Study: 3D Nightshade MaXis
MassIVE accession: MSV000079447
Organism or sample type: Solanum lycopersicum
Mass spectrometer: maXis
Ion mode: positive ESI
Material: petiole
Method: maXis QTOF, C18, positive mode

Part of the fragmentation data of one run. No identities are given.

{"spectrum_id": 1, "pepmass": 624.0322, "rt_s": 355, "peaks": [[477.988, 6], [540.005, 13], [558.016, 5], [622.028, 100]]}

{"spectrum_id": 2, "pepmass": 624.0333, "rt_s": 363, "peaks": [[477.989, 7], [540.005, 15], [558.015, 5], [622.029, 100]]}

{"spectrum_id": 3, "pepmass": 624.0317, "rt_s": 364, "peaks": [[475.992, 5], [477.989, 5], [540.006, 12], [558.015, 4], [622.029, 100]]}

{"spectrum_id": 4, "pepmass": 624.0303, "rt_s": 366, "peaks": [[393.972, 5], [475.993, 4], [477.989, 6], [540.004, 15], [558.016, 5], [622.029, 100]]}

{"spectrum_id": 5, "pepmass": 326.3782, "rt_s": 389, "peaks": [[186.222, 11], [326.378, 100]]}

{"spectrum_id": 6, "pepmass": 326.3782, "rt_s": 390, "peaks": [[186.221, 12], [326.377, 100]]}

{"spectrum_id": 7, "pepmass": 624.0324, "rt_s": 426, "peaks": [[393.970, 4], [475.993, 5], [477.988, 6], [540.004, 12], [558.014, 4], [622.028, 100]]}

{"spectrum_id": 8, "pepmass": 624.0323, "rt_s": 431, "peaks": [[477.988, 4], [540.005, 13], [558.015, 5], [622.029, 100]]}

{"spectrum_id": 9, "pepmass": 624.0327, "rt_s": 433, "peaks": [[477.988, 7], [540.005, 13], [558.015, 5], [622.029, 100]]}

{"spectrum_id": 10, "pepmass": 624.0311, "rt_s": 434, "peaks": [[477.990, 4], [540.005, 14], [558.015, 4], [622.029, 100]]}

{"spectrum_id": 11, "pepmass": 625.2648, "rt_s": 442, "peaks": [[331.954, 4], [413.976, 5], [455.987, 5], [475.992, 5], [477.987, 8], [540.005, 16], [541.010, 6], [558.014, 7], [622.028, 100], [623.030, 30]]}

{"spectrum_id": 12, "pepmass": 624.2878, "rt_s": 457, "peaks": [[413.978, 4], [475.994, 4], [477.991, 5], [531.237, 13], [532.241, 5], [540.005, 13], [549.247, 12], [550.250, 5], [558.016, 7], [559.233, 11], [560.235, 6], [591.259, 18], [592.261, 9], [622.029, 100], [624.289, 17]]}

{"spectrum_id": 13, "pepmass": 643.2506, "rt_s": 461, "peaks": [[537.226, 20], [599.318, 10], [643.250, 100]]}

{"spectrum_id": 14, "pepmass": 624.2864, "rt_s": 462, "peaks": [[393.971, 4], [477.988, 5], [540.005, 14], [558.016, 4], [561.247, 6], [562.252, 5], [591.258, 5], [621.268, 11], [622.029, 100], [622.271, 10]]}

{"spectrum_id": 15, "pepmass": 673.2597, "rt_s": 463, "peaks": [[523.174, 6], [541.184, 8], [542.188, 6], [556.208, 15], [557.218, 5], [599.227, 6], [641.230, 5], [642.241, 31], [643.244, 9], [644.249, 8], [670.952, 5], [671.449, 5], [673.261, 100]]}

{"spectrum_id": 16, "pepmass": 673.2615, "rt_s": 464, "peaks": [[121.103, 4], [147.117, 4], [523.175, 6], [541.187, 16], [542.191, 6], [556.207, 13], [557.209, 7], [613.232, 4], [641.226, 5], [642.244, 24], [643.246, 19], [644.250, 4], [673.261, 100]]}

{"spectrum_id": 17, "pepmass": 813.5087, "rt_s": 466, "peaks": [[121.103, 4], [135.114, 6], [145.102, 5], [184.076, 6], [243.086, 5], [244.091, 4], [335.258, 9], [519.290, 33], [520.291, 12], [521.299, 6], [535.288, 19], [536.289, 7], [813.511, 100]]}

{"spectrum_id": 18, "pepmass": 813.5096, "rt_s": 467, "peaks": [[147.121, 7], [184.075, 10], [243.088, 5], [335.259, 9], [336.259, 6], [373.242, 5], [519.293, 40], [520.294, 7], [535.285, 26], [536.287, 7], [813.511, 100]]}

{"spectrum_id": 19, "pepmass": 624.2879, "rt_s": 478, "peaks": [[477.988, 6], [540.005, 16], [545.255, 8], [558.016, 4], [573.248, 4], [605.274, 7], [622.029, 100], [624.288, 9]]}

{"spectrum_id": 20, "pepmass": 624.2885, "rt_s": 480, "peaks": [[393.970, 5], [475.992, 4], [477.988, 6], [540.005, 17], [545.253, 26], [546.257, 10], [558.015, 5], [573.248, 9], [574.249, 5], [605.273, 17], [606.277, 7], [622.028, 100], [624.288, 10]]}

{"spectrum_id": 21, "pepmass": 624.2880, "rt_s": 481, "peaks": [[393.971, 6], [475.992, 5], [477.986, 6], [540.005, 14], [545.254, 43], [546.256, 17], [558.016, 5], [573.249, 14], [574.249, 5], [605.274, 28], [606.277, 12], [622.028, 100], [624.288, 12]]}

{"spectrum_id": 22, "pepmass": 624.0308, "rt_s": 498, "peaks": [[477.988, 5], [540.004, 13], [558.013, 4], [622.028, 100]]}

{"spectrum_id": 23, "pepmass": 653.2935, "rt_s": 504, "peaks": [[199.146, 5], [465.227, 15], [466.223, 8], [480.250, 20], [481.248, 15], [503.240, 20], [504.237, 12], [535.268, 18], [536.265, 10], [537.279, 5], [561.244, 8], [566.284, 6], [579.259, 100], [580.261, 34], [581.265, 7], [593.268, 10], [594.282, 25], [595.282, 13], [621.266, 8], [622.265, 5], [653.293, 67]]}

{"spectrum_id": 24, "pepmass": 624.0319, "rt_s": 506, "peaks": [[477.988, 5], [540.005, 12], [558.013, 5], [622.029, 100]]}

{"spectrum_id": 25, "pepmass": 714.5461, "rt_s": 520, "peaks": [[233.224, 5], [245.225, 8], [250.251, 12], [262.254, 100], [263.256, 28], [264.262, 4], [280.262, 20], [281.267, 6], [504.478, 6], [516.477, 10], [517.481, 6], [518.490, 6], [534.488, 8]]}

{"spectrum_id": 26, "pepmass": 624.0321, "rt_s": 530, "peaks": [[477.988, 6], [540.005, 15], [558.014, 5], [622.029, 100]]}

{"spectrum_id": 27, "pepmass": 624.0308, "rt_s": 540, "peaks": [[477.988, 5], [540.004, 12], [558.013, 4], [622.029, 100]]}

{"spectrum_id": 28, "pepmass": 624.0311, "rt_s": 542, "peaks": [[477.989, 5], [540.005, 13], [558.014, 5], [622.029, 100]]}

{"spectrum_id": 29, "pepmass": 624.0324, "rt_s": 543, "peaks": [[477.989, 4], [540.006, 14], [558.012, 4], [622.029, 100]]}

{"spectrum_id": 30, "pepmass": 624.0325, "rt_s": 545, "peaks": [[477.988, 6], [540.006, 12], [558.017, 5], [622.029, 100]]}

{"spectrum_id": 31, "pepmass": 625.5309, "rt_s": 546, "peaks": [[269.935, 4], [290.924, 4], [329.959, 4], [351.958, 4], [393.970, 6], [395.972, 5], [455.987, 5], [475.993, 5], [476.992, 5], [477.989, 15], [540.004, 18], [541.005, 11], [558.017, 8], [622.028, 100], [623.030, 58]]}

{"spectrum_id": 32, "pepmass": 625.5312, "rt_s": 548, "peaks": [[149.131, 4], [186.963, 5], [212.915, 4], [267.941, 6], [269.934, 4], [290.931, 4], [311.948, 6], [331.957, 9], [393.974, 8], [413.985, 4], [415.968, 5], [416.971, 5], [455.988, 13], [475.996, 8], [477.987, 13], [540.005, 17], [541.007, 10], [542.008, 5], [558.013, 8], [559.022, 5], [622.028, 100], [623.030, 80]]}

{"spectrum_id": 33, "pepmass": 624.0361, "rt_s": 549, "peaks": [[477.990, 6], [540.005, 13], [558.015, 4], [622.029, 100]]}

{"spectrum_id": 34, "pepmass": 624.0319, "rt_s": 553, "peaks": [[477.990, 7], [540.005, 16], [558.012, 6], [622.028, 100]]}

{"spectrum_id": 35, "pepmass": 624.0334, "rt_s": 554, "peaks": [[475.993, 4], [477.989, 5], [540.006, 11], [622.029, 100]]}

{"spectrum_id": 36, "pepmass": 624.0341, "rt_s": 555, "peaks": [[393.970, 5], [477.990, 8], [540.006, 16], [622.029, 100]]}

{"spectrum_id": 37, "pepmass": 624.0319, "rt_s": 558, "peaks": [[393.971, 4], [455.987, 4], [475.993, 5], [477.987, 6], [540.005, 17], [558.016, 6], [622.028, 100], [624.031, 4]]}

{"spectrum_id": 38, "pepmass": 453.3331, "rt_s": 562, "peaks": [[187.037, 100], [188.039, 13], [453.332, 19]]}

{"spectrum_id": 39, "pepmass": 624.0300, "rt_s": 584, "peaks": [[393.973, 4], [415.974, 5], [477.987, 7], [540.005, 21], [622.028, 100], [624.032, 5]]}
